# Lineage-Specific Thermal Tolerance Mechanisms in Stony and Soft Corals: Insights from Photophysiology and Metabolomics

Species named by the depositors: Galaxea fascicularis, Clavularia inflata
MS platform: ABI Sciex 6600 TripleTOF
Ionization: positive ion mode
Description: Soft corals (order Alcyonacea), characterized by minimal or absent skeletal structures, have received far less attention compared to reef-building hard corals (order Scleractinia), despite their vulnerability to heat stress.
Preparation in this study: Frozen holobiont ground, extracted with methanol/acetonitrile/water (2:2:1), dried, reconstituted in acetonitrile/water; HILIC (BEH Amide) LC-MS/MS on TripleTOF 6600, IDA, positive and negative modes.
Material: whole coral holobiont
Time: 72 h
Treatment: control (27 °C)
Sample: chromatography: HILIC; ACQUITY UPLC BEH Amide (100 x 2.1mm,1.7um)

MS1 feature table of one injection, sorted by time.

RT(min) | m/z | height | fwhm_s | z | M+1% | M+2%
0.96 | 344.145 | 5.3e6 | 7 | - | - | -
0.96 | 425.808 | 4.8e6 | 4 | 2 | 55 | -
0.96 | 284.088 | 4.4e6 | 5 | - | - | -
0.96 | 97.040 | 3.7e6 | 6 | - | - | -
0.96 | 303.232 | 2.5e6 | 11 | - | - | -
0.96 | 456.198 | 2.4e6 | 3 | - | - | -
0.96 | 560.416 | 2.4e6 | 9 | - | - | -
0.96 | 640.439 | 2.0e6 | 3 | - | - | -
0.96 | 371.109 | 1.9e6 | 6 | - | - | -
0.96 | 306.097 | 1.9e6 | 3 | - | - | -
0.96 | 784.295 | 1.3e6 | 6 | - | - | -
0.96 | 970.552 | 1.1e6 | 6 | - | - | -
0.97 | 281.013 | 1.3e7 | 5 | - | - | -
0.97 | 283.011 | 1.2e7 | 5 | - | - | -
0.97 | 850.609 | 1.2e7 | 5 | 1 | 48 | 15
0.97 | 429.373 | 5.6e6 | 4 | 1 | 30 | -
0.97 | 257.124 | 4.4e6 | 7 | - | - | -
0.97 | 261.108 | 4.2e6 | 5 | - | - | -
0.97 | 569.384 | 3.3e6 | 9 | - | - | -
0.97 | 428.365 | 3.1e6 | 3 | - | - | -
0.97 | 626.425 | 1.8e6 | 3 | - | - | -
0.97 | 361.051 | 1.5e6 | 4 | - | - | -
0.97 | 286.103 | 1.4e6 | 3 | - | - | -
0.97 | 304.123 | 1.4e6 | 5 | - | - | -
0.97 | 363.048 | 1.2e6 | 3 | - | - | -
0.98 | 355.248 | 9.3e6 | 5 | 1 | 19 | -
0.98 | 429.203 | 5.9e6 | 6 | - | - | -
0.98 | 219.098 | 5.0e6 | 7 | - | - | -
0.98 | 464.239 | 4.3e6 | 9 | 1 | 35 | -
0.98 | 417.202 | 3.4e6 | 5 | - | - | -
0.98 | 235.092 | 2.9e6 | 6 | - | - | -
0.98 | 561.417 | 2.3e6 | 3 | - | - | -
0.98 | 108.045 | 2.2e6 | 4 | - | - | -
0.98 | 604.442 | 1.7e6 | 3 | - | - | -
0.98 | 243.098 | 1.6e6 | 6 | - | - | -
0.98 | 210.076 | 1.4e6 | 5 | - | - | -
0.98 | 366.166 | 1.3e6 | 3 | - | - | -
1.00 | 168.066 | 1.5e7 | 5 | - | - | -
1.00 | 612.409 | 1.5e7 | 4 | 1 | 32 | -
1.00 | 590.427 | 1.4e7 | 4 | 1 | 35 | -
